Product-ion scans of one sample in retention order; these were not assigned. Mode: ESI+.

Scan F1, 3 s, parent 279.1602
125.0823 (Intensität 166); 149.0227 (Intensität 999);
167.0333 (Intensität 355); 205.0847 (Intensität 218);
219.1005 (Intensität 285); 233.1176 (Intensität 341);
237.2625 (Intensität 161); 261.1114 (Intensität 287);
279.1602 (Intensität 355)

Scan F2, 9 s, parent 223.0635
52.9242 (Intensität 68); 77.8814 (Intensität 65);
81.0495 (Intensität 89); 116.0635 (Intensität 64);
119.9505 (Intensität 63); 120.8692 (Intensität 64);
121.0442 (Intensität 76); 128.9324 (Intensität 79);
128.9663 (Intensität 74); 135.0791 (Intensität 72);
137.0241 (Intensität 87); 137.9715 (Intensität 78);
142.9558 (Intensität 77); 165.0883 (Intensität 70);
170.8839 (Intensität 66); 177.0514 (Intensität 124);
177.0900 (Intensität 171); 207.0302 (Intensität 122);
223.0613 (Intensität 999)

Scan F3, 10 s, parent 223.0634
53.9020 (Intensität 81); 55.0007 (Intensität 68);
68.0473 (Intensität 71); 108.0163 (Intensität 88);
111.8877 (Intensität 87); 120.1451 (Intensität 76);
122.9681 (Intensität 86); 135.0805 (Intensität 88);
149.1758 (Intensität 73); 177.0540 (Intensität 146);
177.0905 (Intensität 165); 193.9397 (Intensität 88);
195.0795 (Intensität 87); 195.1157 (Intensität 161);
207.0313 (Intensität 133); 223.0621 (Intensität 999)

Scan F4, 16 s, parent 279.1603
73.9717 (Intensität 106); 149.0229 (Intensität 999);
154.9338 (Intensität 120); 167.0330 (Intensität 278);
173.7941 (Intensität 127); 203.0599 (Intensität 112);
205.0848 (Intensität 220); 219.1008 (Intensität 198);
233.0806 (Intensität 116); 233.1146 (Intensität 128);
259.2527 (Intensität 108); 261.1087 (Intensität 182);
266.8090 (Intensität 104); 279.1605 (Intensität 144)

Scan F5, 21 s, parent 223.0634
51.9837 (Intensität 65); 57.9635 (Intensität 63);
62.9880 (Intensität 74); 86.8688 (Intensität 83);
135.0417 (Intensität 133); 149.0592 (Intensität 73);
177.0890 (Intensität 104); 205.1207 (Intensität 89);
223.0614 (Intensität 999)

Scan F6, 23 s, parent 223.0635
55.0462 (Intensität 68); 58.9026 (Intensität 74);
60.9622 (Intensität 85); 64.9285 (Intensität 64);
66.8924 (Intensität 71); 149.0595 (Intensität 135);
163.0753 (Intensität 139); 186.1329 (Intensität 72);
195.1150 (Intensität 78); 205.0848 (Intensität 85);
207.0322 (Intensität 131); 208.1244 (Intensität 67);
223.0623 (Intensität 999)

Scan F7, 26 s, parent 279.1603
56.9487 (Intensität 149); 70.0309 (Intensität 147);
119.9122 (Intensität 143); 128.1366 (Intensität 167);
149.0225 (Intensität 999); 149.1861 (Intensität 171);
167.0329 (Intensität 386); 205.0119 (Intensität 160);
221.1651 (Intensität 151); 279.1604 (Intensität 321)

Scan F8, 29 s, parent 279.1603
79.9903 (Intensität 191); 81.0222 (Intensität 181);
83.9593 (Intensität 155); 90.0919 (Intensität 173);
104.9255 (Intensität 174); 123.0041 (Intensität 174);
149.0228 (Intensität 999); 164.8015 (Intensität 188);
165.0910 (Intensität 182); 167.0323 (Intensität 406);
175.1837 (Intensität 171); 189.1577 (Intensität 187);
233.1162 (Intensität 317); 247.3094 (Intensität 210);
248.0823 (Intensität 171); 251.1354 (Intensität 193);
265.3127 (Intensität 204); 276.6916 (Intensität 185);
279.1592 (Intensität 472)

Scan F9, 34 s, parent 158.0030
97.0070 (Intensität 189); 106.9914 (Intensität 181);
125.0019 (Intensität 999); 130.0073 (Intensität 35);
143.0124 (Intensität 25); 148.0179 (Intensität 51);
158.0023 (Intensität 85)

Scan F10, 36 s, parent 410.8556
91.8977 (Intensität 351); 105.0077 (Intensität 574);
142.8174 (Intensität 353); 144.0959 (Intensität 339);
165.8241 (Intensität 420); 178.7890 (Intensität 409);
195.0967 (Intensität 391); 253.0201 (Intensität 355);
285.1809 (Intensität 412); 293.0124 (Intensität 428);
318.1171 (Intensität 352); 365.1318 (Intensität 597);
390.1374 (Intensität 426); 393.1652 (Intensität 999)

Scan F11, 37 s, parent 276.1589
275.1383 (Intensität 14); 275.1747 (Intensität 15);
275.9984 (Intensität 7); 276.0815 (Intensität 6);
276.0969 (Intensität 22); 276.1209 (Intensität 433);
276.1585 (Intensität 999); 276.1946 (Intensität 103)

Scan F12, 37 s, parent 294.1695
276.1235 (Intensität 7); 276.1433 (Intensität 9);
277.1197 (Intensität 10); 294.1718 (Intensität 999)

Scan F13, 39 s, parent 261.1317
261.0800 (Intensität 13); 261.0959 (Intensität 25);
261.1073 (Intensität 21); 261.1302 (Intensität 999);
261.1978 (Intensität 23)

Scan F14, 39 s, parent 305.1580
288.1602 (Intensität 6); 305.1563 (Intensität 999)

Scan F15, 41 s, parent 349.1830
303.1313 (Intensität 8); 305.1505 (Intensität 5);
331.0893 (Intensität 8); 331.1277 (Intensität 19);
331.1593 (Intensität 8); 349.1811 (Intensität 999)

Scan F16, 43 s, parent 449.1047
83.9909 (Intensität 20); 85.1076 (Intensität 20);
94.0271 (Intensität 21); 102.0407 (Intensität 19);
152.1767 (Intensität 19); 166.1182 (Intensität 23);
193.8322 (Intensität 20); 298.1612 (Intensität 20);
323.0887 (Intensität 23); 359.1210 (Intensität 23);
367.0834 (Intensität 21); 371.1257 (Intensität 33);
387.1115 (Intensität 38); 387.1499 (Intensität 49);
389.0941 (Intensität 33); 403.1081 (Intensität 35);
403.1495 (Intensität 53); 405.1231 (Intensität 63);
405.6873 (Intensität 21); 431.0941 (Intensität 108);
431.1451 (Intensität 59); 449.1017 (Intensität 999)

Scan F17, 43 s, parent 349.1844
63.0936 (Intensität 7); 99.8670 (Intensität 9);
199.2136 (Intensität 7); 203.0732 (Intensität 9);
285.0740 (Intensität 11); 285.1109 (Intensität 12);
289.1175 (Intensität 17); 303.0946 (Intensität 26);
303.1302 (Intensität 28); 304.1184 (Intensität 18);
305.1126 (Intensität 16); 305.1509 (Intensität 9);
310.2651 (Intensität 8); 317.0822 (Intensität 17);
317.1161 (Intensität 11); 317.1487 (Intensität 8);
321.1094 (Intensität 14); 321.1471 (Intensität 17);
331.0928 (Intensität 40); 331.1294 (Intensität 47);
331.1602 (Intensität 14); 349.1821 (Intensität 999)

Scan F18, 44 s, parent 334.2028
67.9378 (Intensität 8); 136.1691 (Intensität 10);
167.0678 (Intensität 11); 238.2117 (Intensität 13);
316.0841 (Intensität 12); 316.1263 (Intensität 26);
334.2003 (Intensität 999)

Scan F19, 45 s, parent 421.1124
78.9101 (Intensität 36); 100.8887 (Intensität 34);
101.0850 (Intensität 32); 135.1548 (Intensität 36);
183.9315 (Intensität 34); 192.0378 (Intensität 37);
251.0692 (Intensität 53); 267.1024 (Intensität 36);
300.2994 (Intensität 38); 303.9361 (Intensität 35);
311.1255 (Intensität 37); 357.1013 (Intensität 40);
361.0978 (Intensität 48); 375.1182 (Intensität 103);
377.1223 (Intensität 65); 385.1008 (Intensität 66);
392.9012 (Intensität 37); 393.1291 (Intensität 37);
403.1055 (Intensität 176); 403.1497 (Intensität 83);
414.8604 (Intensität 36); 421.1136 (Intensität 999)

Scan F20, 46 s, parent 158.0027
97.0071 (Intensität 182); 106.9915 (Intensität 199);
125.0021 (Intensität 999); 130.0075 (Intensität 35);
143.0126 (Intensität 21); 148.0181 (Intensität 64);
158.0024 (Intensität 88)

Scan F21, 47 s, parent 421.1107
50.9804 (Intensität 51); 76.9903 (Intensität 54);
161.9664 (Intensität 65); 292.1842 (Intensität 60);
318.0640 (Intensität 61); 331.1287 (Intensität 61);
375.1156 (Intensität 163); 386.1164 (Intensität 60);
403.1059 (Intensität 268); 421.1141 (Intensität 999)

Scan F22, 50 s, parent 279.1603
55.0663 (Intensität 236); 62.9550 (Intensität 234);
136.0756 (Intensität 265); 141.8487 (Intensität 238);
148.9345 (Intensität 241); 149.0230 (Intensität 948);
157.0739 (Intensität 221); 189.7706 (Intensität 261);
205.0850 (Intensität 463); 227.0118 (Intensität 295);
246.8007 (Intensität 225); 251.1042 (Intensität 473);
261.0864 (Intensität 565); 261.1161 (Intensität 565);
261.1459 (Intensität 999)

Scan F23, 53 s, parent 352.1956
125.9995 (Intensität 65); 202.1714 (Intensität 68);
219.0654 (Intensität 71); 246.1143 (Intensität 119);
263.1421 (Intensität 111); 264.0868 (Intensität 73);
265.1201 (Intensität 70); 281.1099 (Intensität 64);
289.0834 (Intensität 107); 289.1198 (Intensität 214);
290.0688 (Intensität 123); 290.1026 (Intensität 74);
291.0995 (Intensität 110); 291.1362 (Intensität 150);
292.0832 (Intensität 67); 292.1165 (Intensität 69);
293.1148 (Intensität 185); 307.0935 (Intensität 390);
307.1315 (Intensität 316); 308.1160 (Intensität 115);
309.1128 (Intensität 90); 309.1471 (Intensität 136);
317.0788 (Intensität 100); 317.1141 (Intensität 229);
325.1103 (Intensität 113); 325.1446 (Intensität 102);
335.0894 (Intensität 658); 335.1268 (Intensität 999);
335.1635 (Intensität 135); 335.1946 (Intensität 84);
336.0739 (Intensität 110); 336.1159 (Intensität 128)

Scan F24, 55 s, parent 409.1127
68.0559 (Intensität 33); 88.0158 (Intensität 30);
125.8766 (Intensität 37); 165.1032 (Intensität 52);
177.9626 (Intensität 32); 229.0874 (Intensität 34);
279.1009 (Intensität 33); 284.0920 (Intensität 60);
303.0879 (Intensität 36); 307.0916 (Intensität 55);
317.1081 (Intensität 89); 319.1283 (Intensität 57);
321.1077 (Intensität 34); 331.0948 (Intensität 60);
339.9840 (Intensität 39); 345.1057 (Intensität 131);
346.0934 (Intensität 62); 347.0833 (Intensität 56);
347.1227 (Intensität 92); 349.1054 (Intensität 91);
363.0790 (Intensität 81); 363.1197 (Intensität 322);
363.1565 (Intensität 77); 365.0929 (Intensität 54);
365.1313 (Intensität 61); 373.0987 (Intensität 147);
373.1401 (Intensität 99); 391.0733 (Intensität 84);
391.1157 (Intensität 470); 391.1559 (Intensität 255);
409.1160 (Intensität 999)

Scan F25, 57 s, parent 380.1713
271.0945 (Intensität 81); 274.1057 (Intensität 93);
276.1228 (Intensität 67); 289.1147 (Intensität 87);
290.1023 (Intensität 74); 291.0966 (Intensität 85);
291.1319 (Intensität 128); 292.1166 (Intensität 127);
301.1106 (Intensität 76); 303.0958 (Intensität 105);
305.1115 (Intensität 76); 307.0877 (Intensität 101);
317.0707 (Intensität 82); 317.1110 (Intensität 309);
318.0970 (Intensität 121); 319.1284 (Intensität 167);
320.1127 (Intensität 74); 321.1071 (Intensität 201);
335.0844 (Intensität 175); 335.1226 (Intensität 533);
336.1055 (Intensität 116); 337.0966 (Intensität 123);
337.1388 (Intensität 138); 339.0841 (Intensität 74);
339.1232 (Intensität 82); 345.0686 (Intensität 75);
345.1062 (Intensität 318); 345.1461 (Intensität 71);
346.0924 (Intensität 77); 349.1356 (Intensität 68);
353.0942 (Intensität 107); 353.1340 (Intensität 101);
363.0785 (Intensität 258); 363.1180 (Intensität 999);
363.1566 (Intensität 242); 364.1031 (Intensität 147)

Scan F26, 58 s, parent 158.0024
97.0071 (Intensität 184); 106.9915 (Intensität 188);
125.0021 (Intensität 999); 130.0074 (Intensität 35);
143.0126 (Intensität 26); 148.0181 (Intensität 54);
158.0025 (Intensität 93)

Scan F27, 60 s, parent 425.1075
62.0757 (Intensität 70); 64.0279 (Intensität 76);
70.8850 (Intensität 67); 79.9002 (Intensität 98);
118.8569 (Intensität 65); 119.8889 (Intensität 77);
125.1126 (Intensität 80); 152.0186 (Intensität 71);
166.0472 (Intensität 79); 200.0859 (Intensität 68);
239.1059 (Intensität 84); 245.0802 (Intensität 84);
274.1096 (Intensität 85); 320.0757 (Intensität 86);
333.1049 (Intensität 82); 335.1213 (Intensität 147);
345.1096 (Intensität 91); 351.1127 (Intensität 125);
361.1002 (Intensität 449); 361.1405 (Intensität 182);
362.1247 (Intensität 82); 363.1163 (Intensität 221);
365.0950 (Intensität 234); 365.1354 (Intensität 77);
371.0862 (Intensität 142); 379.1110 (Intensität 442);
379.1487 (Intensität 133); 380.0968 (Intensität 116);
381.1167 (Intensität 127); 389.0945 (Intensität 390);
389.1347 (Intensität 179); 407.1018 (Intensität 615);
407.1533 (Intensität 454); 408.0882 (Intensität 92);
425.1032 (Intensität 999)

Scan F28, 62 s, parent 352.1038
73.9490 (Intensität 49); 108.1441 (Intensität 49);
247.0739 (Intensität 51); 262.1089 (Intensität 51);
263.1033 (Intensität 121); 264.0854 (Intensität 90);
273.1227 (Intensität 47); 274.1092 (Intensität 90);
275.1022 (Intensität 97); 279.0987 (Intensität 112);
279.1373 (Intensität 59); 289.0830 (Intensität 111);
289.1196 (Intensität 146); 290.1038 (Intensität 109);
291.0983 (Intensität 107); 291.1332 (Intensität 89);
292.0820 (Intensität 70); 292.1202 (Intensität 70);
293.0782 (Intensität 82); 293.1141 (Intensität 174);
305.1426 (Intensität 46); 307.0948 (Intensität 362);
307.1253 (Intensität 330); 308.0770 (Intensität 100);
308.1150 (Intensität 130); 309.1058 (Intensität 80);
309.1459 (Intensität 90); 317.0777 (Intensität 55);
317.1144 (Intensität 230); 318.0984 (Intensität 92);
321.1458 (Intensität 71); 325.1123 (Intensität 87);
335.0890 (Intensität 613); 335.1260 (Intensität 999);
335.1617 (Intensität 184); 336.1109 (Intensität 93)

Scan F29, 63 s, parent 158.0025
97.0070 (Intensität 192); 106.9914 (Intensität 181);
125.0020 (Intensität 999); 130.0075 (Intensität 32);
143.0124 (Intensität 23); 148.0181 (Intensität 49);
158.0024 (Intensität 85)

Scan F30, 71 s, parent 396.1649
55.0619 (Intensität 70); 68.0990 (Intensität 61);
96.0334 (Intensität 73); 107.1405 (Intensität 76);
126.0553 (Intensität 68); 167.9068 (Intensität 79);
223.8554 (Intensität 78); 290.1002 (Intensität 143);
293.1125 (Intensität 126); 305.1134 (Intensität 78);
307.1288 (Intensität 167); 309.1107 (Intensität 90);
318.0938 (Intensität 109); 323.1257 (Intensität 130);
333.1045 (Intensität 285); 334.0925 (Intensität 189);
335.1240 (Intensität 167); 337.1034 (Intensität 226);
351.0783 (Intensität 167); 351.1156 (Intensität 653);
352.1044 (Intensität 136); 355.1117 (Intensität 127);
361.1023 (Intensität 459); 362.1217 (Intensität 83);
364.3056 (Intensität 77); 379.1127 (Intensität 999);
379.1528 (Intensität 438); 380.0979 (Intensität 170);
380.1405 (Intensität 83)

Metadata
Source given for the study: environmental samples
MS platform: Q Exactive
Material: deep seawater dissolved organic matter
Setting: California Current Ecosystem, deep water (>500 m)
Title: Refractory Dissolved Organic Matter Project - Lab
